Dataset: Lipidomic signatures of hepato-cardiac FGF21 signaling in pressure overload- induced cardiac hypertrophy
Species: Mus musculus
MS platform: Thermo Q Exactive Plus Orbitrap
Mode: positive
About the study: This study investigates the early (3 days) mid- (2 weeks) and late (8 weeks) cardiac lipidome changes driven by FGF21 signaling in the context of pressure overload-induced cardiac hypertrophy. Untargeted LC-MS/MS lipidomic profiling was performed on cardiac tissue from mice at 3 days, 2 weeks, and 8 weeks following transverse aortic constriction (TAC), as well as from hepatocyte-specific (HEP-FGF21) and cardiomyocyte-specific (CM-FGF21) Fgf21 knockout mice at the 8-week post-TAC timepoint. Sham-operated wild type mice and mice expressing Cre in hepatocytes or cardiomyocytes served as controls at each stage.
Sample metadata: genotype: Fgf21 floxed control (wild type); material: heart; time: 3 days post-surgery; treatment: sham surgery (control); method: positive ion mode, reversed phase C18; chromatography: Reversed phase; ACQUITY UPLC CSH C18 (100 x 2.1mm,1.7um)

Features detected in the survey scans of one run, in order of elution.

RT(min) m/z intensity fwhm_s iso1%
8.42 834.3285 8.4e5 13 -
8.42 808.5852 6.4e5 7 -
8.42 834.8707 5.4e5 10 -
8.47 208.7707 1.0e6 16 -
8.47 780.5907 4.6e5 14 -
8.47 616.4631 2.2e5 11 -
8.49 819.6119 9.3e5 9 -
8.49 186.0771 2.6e5 12 -
8.52 609.5240 3.4e5 9 -
8.52 730.5402 3.3e5 9 -
8.52 195.6598 2.4e5 6 -
8.52 605.5499 2.2e5 15 -
8.52 195.7969 1.4e5 8 -
8.54 224.1275 8.1e5 10 -
8.54 848.6129 5.1e5 21 -
8.54 764.5212 3.8e5 19 -
8.54 781.5946 2.7e5 8 -
8.54 1458.0867 2.6e5 11 99
8.54 195.6846 2.5e5 10 -
8.57 574.9175 4.4e5 8 65
8.57 789.7652 3.0e5 11 -
8.57 195.5445 2.4e5 14 -
8.57 534.7237 1.9e5 10 -
8.59 169.1696 8.5e5 13 -
8.59 195.5467 5.5e5 12 -
8.59 790.7736 5.4e5 10 75
8.59 1465.1654 3.5e5 8 -
8.59 195.6601 2.5e5 7 -
8.59 153.1383 2.0e5 15 -
8.59 797.5888 1.9e5 8 -
8.59 228.1953 1.7e5 10 -
8.59 846.5958 1.5e5 10 -
8.59 773.6135 1.4e5 11 -
8.59 156.1381 1.3e5 24 -
8.60 1478.1490 4.1e5 11 -
8.60 772.5240 3.2e5 12 51
8.60 696.5781 2.9e5 9 43
8.60 872.5546 2.4e5 15 -
8.60 195.1222 1.6e5 11 -
8.60 389.3963 1.3e5 24 -
8.63 808.5853 7.9e5 20 -
8.63 830.5722 4.0e5 19 -
8.63 792.6218 3.7e5 12 60
8.63 368.4243 2.2e5 33 -
8.63 367.3074 1.9e5 7 -
8.63 1180.3265 1.6e5 6 -
8.63 167.1176 1.2e5 6 -
8.63 894.6589 1.1e5 9 -
8.63 222.1484 9.4e4 22 -
8.66 171.1852 9.4e5 12 -
8.66 337.2729 2.2e5 13 -
8.66 856.5604 2.0e5 19 78
8.66 338.3409 1.9e5 28 -
8.66 239.1483 1.8e5 37 -
8.66 665.5141 1.7e5 11 -
8.66 514.5339 1.6e5 24 -
8.66 482.4046 1.1e5 20 -
8.66 341.3042 8.0e4 10 -
8.68 714.1663 2.1e5 12 -
8.68 240.2429 1.8e5 23 -
8.68 424.4868 1.6e5 26 -
8.68 815.5621 1.4e5 7 -
8.68 791.5403 1.4e5 14 -
8.68 180.1379 1.3e5 28 -
8.69 873.5584 1.7e5 8 -
8.69 452.3937 1.2e5 5 -
8.69 238.2272 1.1e5 13 -
8.69 269.2104 1.0e5 4 -
8.69 425.4902 8.5e4 9 -
8.71 164.1431 4.3e5 30 13
8.71 795.5607 2.6e5 8 -
8.71 816.5888 1.9e5 28 -
8.71 162.0757 1.8e5 28 -
8.71 572.4361 1.8e5 12 -
8.71 195.1223 1.8e5 3 -
8.71 225.1310 1.6e5 26 -
8.71 228.2317 1.6e5 27 -
8.71 878.6367 1.3e5 9 -
8.71 1193.3326 1.1e5 7 -
8.71 199.2083 1.0e5 7 -
8.71 270.3149 8.8e4 11 -
8.71 186.8494 8.6e4 11 -
8.72 718.5746 6.8e5 16 -
8.72 840.5729 5.9e5 14 50
8.72 758.5547 3.0e5 10 76
8.72 186.0578 2.9e5 37 -
8.72 837.5461 2.6e5 17 -
8.72 199.0745 2.2e5 9 -
8.72 535.6247 1.5e5 12 -
8.72 652.7779 1.4e5 12 -
8.72 286.3097 1.2e5 21 -
8.72 170.1729 1.2e5 26 -
8.72 747.5701 8.8e4 14 -
8.72 570.4571 7.7e4 18 -
8.72 162.1274 7.2e4 11 -
8.74 798.5408 3.6e5 18 -
8.74 730.5741 2.3e5 8 33
8.74 458.4712 1.5e5 24 -
8.74 535.8758 1.5e5 25 -
8.74 186.8511 1.4e5 10 -
8.74 814.5351 1.3e5 7 -
8.74 227.1272 1.1e5 7 -
8.74 199.0718 1.1e5 11 -
8.74 653.4455 1.1e5 4 -
8.74 515.5374 1.0e5 5 -
8.74 432.2797 8.4e4 16 -
8.74 328.1958 8.1e4 7 -
8.75 1434.0871 2.9e5 10 79
8.75 178.1223 1.2e5 26 -
8.75 290.1590 1.1e5 4 -
8.75 762.2722 7.5e4 8 -
8.75 158.0961 7.4e4 16 -
8.75 186.9798 7.1e4 10 -
8.77 719.5791 3.3e5 16 -
8.77 150.1275 2.4e5 37 -
8.77 713.8315 1.7e5 18 -
8.77 419.3148 1.5e5 20 -
8.77 344.2271 1.3e5 28 -
8.77 1476.0766 1.3e5 6 -
8.78 563.0559 3.0e5 13 -
8.78 1491.1815 2.1e5 11 98
8.78 559.5075 1.5e5 8 -
8.78 346.3096 1.2e5 31 -
8.78 222.1120 1.1e5 17 -
8.78 1206.3404 1.1e5 11 -
8.78 376.2321 8.9e4 7 -
8.80 864.5742 3.7e5 20 -
8.80 658.5405 2.1e5 9 -
8.80 1400.0450 1.7e5 5 66
8.80 714.5002 1.2e5 18 -
8.80 460.2813 1.1e5 14 -
8.80 526.4311 1.1e5 4 -
8.81 758.6114 1.4e6 14 38
8.81 799.5418 2.0e5 14 -
8.81 653.1115 1.9e5 12 -
8.81 761.2691 1.9e5 14 -
8.81 722.5094 1.7e5 13 -
8.81 1482.0853 1.6e5 20 -
8.81 313.2729 1.6e5 22 -
8.81 1457.1378 1.4e5 6 114
8.81 478.2922 1.1e5 18 -
8.81 199.1918 8.8e4 10 -
8.81 1466.1502 7.6e4 8 -
8.84 779.6018 3.5e5 11 -
8.84 844.0787 3.2e5 10 117
8.84 1168.8323 1.5e5 9 192
8.84 438.3782 1.4e5 25 -
8.84 703.5750 1.4e5 15 -
8.84 283.1744 1.3e5 16 -
8.84 564.0592 1.1e5 8 -
8.84 170.0961 8.9e4 21 -
8.84 153.0907 7.6e4 14 -
8.85 822.6005 1.3e6 18 63
8.85 780.5872 8.9e5 14 -
8.85 837.5845 3.5e5 5 -
8.85 1490.1148 2.7e5 7 53
8.85 759.8971 2.4e5 14 67
8.85 771.5717 2.3e5 11 -
8.85 865.5770 1.9e5 19 -
8.85 300.2010 1.4e5 21 -
8.85 861.7034 1.4e5 14 -
8.85 185.9831 1.3e5 28 -
8.85 1151.8626 1.2e5 9 -
8.85 372.2221 1.1e5 13 -
8.85 180.1016 7.7e4 14 -
8.86 798.5990 1.8e6 12 46
8.86 706.5748 1.1e6 16 42
8.86 171.1852 8.7e5 16 16
8.86 190.2702 5.5e5 14 -
8.86 563.3905 4.2e5 11 -
8.86 190.2677 2.5e5 12 -
8.86 820.6432 1.3e5 15 -
8.86 152.1067 1.3e5 25 -
8.86 468.3889 1.2e5 13 -
8.86 173.2009 1.1e5 26 -
8.86 399.3462 7.9e4 6 -
8.88 760.8205 1.4e5 20 -
8.88 341.3042 1.0e5 7 -
8.88 1462.0617 1.0e5 9 -
8.88 179.1063 8.3e4 17 -
8.90 781.5903 4.0e5 15 -
8.90 789.0411 1.9e5 11 138
8.90 522.5969 1.5e5 7 -
8.90 745.5604 1.2e5 10 -
8.90 369.4276 1.0e5 12 -
8.93 820.5846 1.6e6 13 52
8.93 818.6378 1.0e6 19 49
8.93 169.1696 7.8e5 25 -
8.93 886.6299 2.6e5 15 60
8.93 804.6224 2.5e5 8 49
8.95 783.6359 1.6e6 15 46
8.95 538.5188 1.3e6 10 33
8.95 520.5082 8.5e5 10 45
8.95 1487.1204 3.3e5 10 -
8.95 708.5120 1.9e5 7 -
8.95 210.1961 1.4e5 10 -
8.95 388.2532 1.3e5 20 -
8.98 171.1852 7.2e5 9 -
8.98 1492.0701 1.8e5 6 -
8.98 212.2117 1.7e5 26 -
